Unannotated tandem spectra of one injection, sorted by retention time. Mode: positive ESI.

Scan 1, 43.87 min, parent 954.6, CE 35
mz: 431.1 | height: 216
mz: 630.4 | height: 529
mz: 673.3 | height: 203
mz: 743.6 | height: 999
mz: 800.5 | height: 152

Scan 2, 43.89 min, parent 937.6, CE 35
mz: 417.1 | height: 999
mz: 430.9 | height: 861
mz: 449.3 | height: 121
mz: 491.9 | height: 674
mz: 685.6 | height: 284
mz: 710.0 | height: 407
mz: 905.7 | height: 740

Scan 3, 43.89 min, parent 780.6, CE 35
mz: 369.1 | height: 125
mz: 443.1 | height: 117
mz: 497.9 | height: 88
mz: 500.4 | height: 815
mz: 502.3 | height: 999
mz: 517.9 | height: 331
mz: 518.6 | height: 80
mz: 520.2 | height: 124
mz: 596.1 | height: 27
mz: 597.6 | height: 274
mz: 652.2 | height: 279
mz: 697.3 | height: 71
mz: 727.7 | height: 274

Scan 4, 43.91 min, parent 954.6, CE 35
mz: 432.2 | height: 714
mz: 433.0 | height: 242
mz: 595.4 | height: 514
mz: 613.3 | height: 999
mz: 643.1 | height: 872
mz: 676.5 | height: 257
mz: 688.4 | height: 854
mz: 937.2 | height: 353

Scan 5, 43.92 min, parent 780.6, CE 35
mz: 283.3 | height: 146
mz: 441.4 | height: 141
mz: 492.8 | height: 141
mz: 500.2 | height: 593
mz: 502.2 | height: 885
mz: 504.3 | height: 39
mz: 514.7 | height: 226
mz: 518.1 | height: 353
mz: 520.2 | height: 999
mz: 597.5 | height: 121
mz: 646.1 | height: 126
mz: 651.6 | height: 289
mz: 697.6 | height: 329
mz: 706.3 | height: 177
mz: 720.7 | height: 227
mz: 726.2 | height: 111

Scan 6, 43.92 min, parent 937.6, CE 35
mz: 417.1 | height: 506
mz: 449.0 | height: 895
mz: 613.3 | height: 999
mz: 639.6 | height: 653
mz: 839.3 | height: 633

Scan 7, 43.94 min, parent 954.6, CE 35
mz: 475.0 | height: 999
mz: 640.6 | height: 833
mz: 837.7 | height: 675

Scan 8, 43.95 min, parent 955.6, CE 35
mz: 363.4 | height: 496
mz: 450.0 | height: 485
mz: 468.6 | height: 999

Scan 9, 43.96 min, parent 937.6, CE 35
mz: 343.8 | height: 246
mz: 417.0 | height: 280
mz: 426.4 | height: 999
mz: 431.2 | height: 393
mz: 458.5 | height: 169
mz: 471.5 | height: 221
mz: 562.0 | height: 296
mz: 681.3 | height: 755
mz: 768.8 | height: 651
mz: 916.9 | height: 470

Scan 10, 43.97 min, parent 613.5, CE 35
mz: 241.3 | height: 62
mz: 261.3 | height: 42
mz: 275.3 | height: 43
mz: 299.3 | height: 46
mz: 317.4 | height: 68
mz: 327.2 | height: 51
mz: 333.4 | height: 56
mz: 335.3 | height: 93
mz: 337.4 | height: 99
mz: 373.3 | height: 46
mz: 397.3 | height: 45
mz: 447.3 | height: 54
mz: 461.3 | height: 42
mz: 475.4 | height: 57
mz: 485.5 | height: 45
mz: 489.3 | height: 114
mz: 501.3 | height: 54
mz: 503.4 | height: 227
mz: 515.3 | height: 63
mz: 517.4 | height: 56
mz: 521.5 | height: 441
mz: 529.2 | height: 60
mz: 531.3 | height: 56
mz: 539.5 | height: 284
mz: 543.4 | height: 80
mz: 557.4 | height: 76
mz: 577.5 | height: 75
mz: 595.4 | height: 999

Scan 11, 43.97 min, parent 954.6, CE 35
mz: 333.5 | height: 551
mz: 337.2 | height: 352
mz: 376.9 | height: 553
mz: 537.9 | height: 325
mz: 541.3 | height: 231
mz: 626.4 | height: 383
mz: 752.0 | height: 325
mz: 798.4 | height: 245
mz: 842.5 | height: 999
mz: 884.5 | height: 337
mz: 897.5 | height: 356
mz: 937.6 | height: 717

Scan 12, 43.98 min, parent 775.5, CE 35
mz: 258.9 | height: 21
mz: 267.5 | height: 26
mz: 323.2 | height: 33
mz: 387.5 | height: 45
mz: 405.3 | height: 60
mz: 419.1 | height: 31
mz: 461.3 | height: 27
mz: 479.0 | height: 38
mz: 483.4 | height: 21
mz: 497.3 | height: 61
mz: 531.5 | height: 39
mz: 593.4 | height: 41
mz: 595.3 | height: 35
mz: 611.4 | height: 38
mz: 613.4 | height: 999
mz: 625.2 | height: 26
mz: 647.5 | height: 32
mz: 654.9 | height: 20
mz: 655.5 | height: 46
mz: 665.3 | height: 36
mz: 679.6 | height: 78
mz: 685.3 | height: 21
mz: 697.4 | height: 77
mz: 703.5 | height: 58
mz: 721.3 | height: 137
mz: 739.4 | height: 181
mz: 757.3 | height: 504

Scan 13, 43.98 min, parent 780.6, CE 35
mz: 443.4 | height: 43
mz: 478.3 | height: 64
mz: 500.2 | height: 925
mz: 500.9 | height: 86
mz: 502.6 | height: 999
mz: 504.4 | height: 292
mz: 518.2 | height: 535
mz: 518.9 | height: 249
mz: 519.9 | height: 310
mz: 520.6 | height: 461
mz: 549.6 | height: 167
mz: 556.3 | height: 203
mz: 586.2 | height: 172
mz: 592.4 | height: 64
mz: 597.6 | height: 237
mz: 603.7 | height: 146
mz: 623.1 | height: 164
mz: 664.6 | height: 129
mz: 726.2 | height: 103
mz: 744.2 | height: 220

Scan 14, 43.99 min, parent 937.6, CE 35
mz: 417.1 | height: 945
mz: 417.7 | height: 383
mz: 458.1 | height: 121
mz: 475.3 | height: 96
mz: 685.5 | height: 121
mz: 841.1 | height: 452
mz: 878.8 | height: 999

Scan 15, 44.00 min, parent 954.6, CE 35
mz: 335.4 | height: 569
mz: 595.9 | height: 999

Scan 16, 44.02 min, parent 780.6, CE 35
mz: 500.3 | height: 822
mz: 501.0 | height: 52
mz: 502.4 | height: 999
mz: 512.8 | height: 94
mz: 517.9 | height: 447
mz: 520.3 | height: 291
mz: 523.8 | height: 179
mz: 597.5 | height: 598
mz: 641.4 | height: 115
mz: 697.3 | height: 63
mz: 713.6 | height: 154
mz: 719.6 | height: 174
mz: 730.2 | height: 31
mz: 733.5 | height: 31
mz: 748.2 | height: 153
mz: 749.5 | height: 161
mz: 762.5 | height: 253
mz: 763.5 | height: 165

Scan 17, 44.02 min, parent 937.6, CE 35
mz: 417.0 | height: 999
mz: 430.9 | height: 730
mz: 449.4 | height: 154
mz: 655.5 | height: 497
mz: 715.2 | height: 510
mz: 875.3 | height: 111
mz: 893.6 | height: 300
mz: 906.2 | height: 449

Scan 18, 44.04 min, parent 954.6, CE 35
mz: 465.9 | height: 999
mz: 595.4 | height: 318
mz: 681.6 | height: 652
mz: 878.1 | height: 227

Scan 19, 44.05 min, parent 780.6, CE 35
mz: 372.7 | height: 48
mz: 478.3 | height: 131
mz: 500.3 | height: 579
mz: 502.4 | height: 999
mz: 506.7 | height: 160
mz: 518.5 | height: 472
mz: 520.3 | height: 83
mz: 597.6 | height: 27
mz: 637.5 | height: 52
mz: 638.5 | height: 135
mz: 639.3 | height: 91
mz: 651.2 | height: 128
mz: 652.6 | height: 121
mz: 659.6 | height: 47
mz: 697.6 | height: 160
mz: 720.5 | height: 36
mz: 744.8 | height: 40
mz: 763.2 | height: 110

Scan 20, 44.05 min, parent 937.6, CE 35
mz: 375.3 | height: 627
mz: 416.9 | height: 643
mz: 430.6 | height: 288
mz: 435.2 | height: 288
mz: 765.5 | height: 854
mz: 845.6 | height: 710
mz: 905.4 | height: 352
mz: 918.9 | height: 999

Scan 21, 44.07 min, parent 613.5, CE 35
mz: 213.4 | height: 57
mz: 241.2 | height: 57
mz: 255.3 | height: 59
mz: 269.2 | height: 52
mz: 301.4 | height: 47
mz: 323.3 | height: 50
mz: 333.3 | height: 47
mz: 335.4 | height: 124
mz: 337.3 | height: 113
mz: 383.4 | height: 76
mz: 387.3 | height: 51
mz: 433.2 | height: 55
mz: 451.4 | height: 56
mz: 475.5 | height: 59
mz: 477.4 | height: 52
mz: 487.4 | height: 56
mz: 489.4 | height: 167
mz: 501.4 | height: 56
mz: 503.4 | height: 248
mz: 515.5 | height: 62
mz: 517.5 | height: 110
mz: 521.4 | height: 516
mz: 529.4 | height: 110
mz: 531.4 | height: 70
mz: 539.4 | height: 274
mz: 557.5 | height: 90
mz: 577.4 | height: 140
mz: 595.4 | height: 999

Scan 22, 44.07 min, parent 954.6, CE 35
mz: 336.2 | height: 999
mz: 485.8 | height: 458
mz: 613.3 | height: 819
mz: 769.6 | height: 559
mz: 792.5 | height: 437
mz: 898.3 | height: 537

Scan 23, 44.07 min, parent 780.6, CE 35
mz: 309.3 | height: 89
mz: 335.5 | height: 117
mz: 393.6 | height: 106
mz: 425.5 | height: 221
mz: 441.2 | height: 65
mz: 468.2 | height: 259
mz: 500.3 | height: 647
mz: 502.4 | height: 999
mz: 504.4 | height: 302
mz: 518.5 | height: 261
mz: 520.3 | height: 119
mz: 597.5 | height: 177
mz: 651.9 | height: 226
mz: 736.4 | height: 109
mz: 762.2 | height: 107

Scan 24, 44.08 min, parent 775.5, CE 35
mz: 345.5 | height: 22
mz: 369.4 | height: 35
mz: 405.3 | height: 48
mz: 461.0 | height: 73
mz: 503.1 | height: 22
mz: 521.7 | height: 26
mz: 595.4 | height: 22
mz: 599.7 | height: 28
mz: 601.6 | height: 32
mz: 611.4 | height: 89
mz: 613.5 | height: 999
mz: 655.2 | height: 61
mz: 659.1 | height: 50
mz: 661.6 | height: 24
mz: 667.5 | height: 38
mz: 697.1 | height: 47
mz: 701.6 | height: 45
mz: 703.3 | height: 65
mz: 709.4 | height: 25
mz: 721.4 | height: 114
mz: 739.4 | height: 205
mz: 757.3 | height: 459

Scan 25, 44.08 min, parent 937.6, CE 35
mz: 430.6 | height: 856
mz: 773.5 | height: 590
mz: 797.0 | height: 999
mz: 798.7 | height: 557
mz: 919.7 | height: 540

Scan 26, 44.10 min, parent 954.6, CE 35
mz: 493.5 | height: 317
mz: 613.4 | height: 999
mz: 660.5 | height: 108
mz: 700.6 | height: 573
mz: 938.0 | height: 436

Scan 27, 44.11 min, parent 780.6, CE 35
mz: 283.4 | height: 82
mz: 305.6 | height: 37
mz: 361.9 | height: 48
mz: 440.1 | height: 59
mz: 441.3 | height: 77
mz: 475.9 | height: 47
mz: 478.3 | height: 58
mz: 480.2 | height: 36
mz: 492.6 | height: 67
mz: 500.3 | height: 999
mz: 502.2 | height: 934
mz: 505.9 | height: 69
mz: 517.5 | height: 38
mz: 518.5 | height: 210
mz: 520.3 | height: 444
mz: 555.1 | height: 73
mz: 564.2 | height: 92
mz: 565.3 | height: 91
mz: 597.3 | height: 90
mz: 617.6 | height: 72
mz: 629.2 | height: 107
mz: 652.4 | height: 88
mz: 668.1 | height: 37
mz: 678.0 | height: 41
mz: 679.6 | height: 57
mz: 697.3 | height: 127
mz: 699.9 | height: 45
mz: 729.5 | height: 43

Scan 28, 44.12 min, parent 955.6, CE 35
mz: 474.0 | height: 599
mz: 503.3 | height: 812
mz: 614.5 | height: 630
mz: 679.3 | height: 999
mz: 877.7 | height: 390

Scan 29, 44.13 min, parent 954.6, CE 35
mz: 469.6 | height: 459
mz: 613.6 | height: 453
mz: 668.5 | height: 999
mz: 882.7 | height: 278
mz: 918.6 | height: 275

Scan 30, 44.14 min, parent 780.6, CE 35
mz: 301.5 | height: 85
mz: 444.5 | height: 191
mz: 478.7 | height: 231
mz: 500.3 | height: 999
mz: 502.5 | height: 624
mz: 505.5 | height: 65
mz: 518.2 | height: 493
mz: 520.5 | height: 292
mz: 597.4 | height: 239
mz: 652.0 | height: 292
mz: 697.4 | height: 155

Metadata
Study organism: Spinacia oleracea
Acquired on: LTQ-FT (Thermo Fisher Scientific)
Run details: cultivar: Nihon; tissue: leaf; organism: Spinacia oleracea
Title: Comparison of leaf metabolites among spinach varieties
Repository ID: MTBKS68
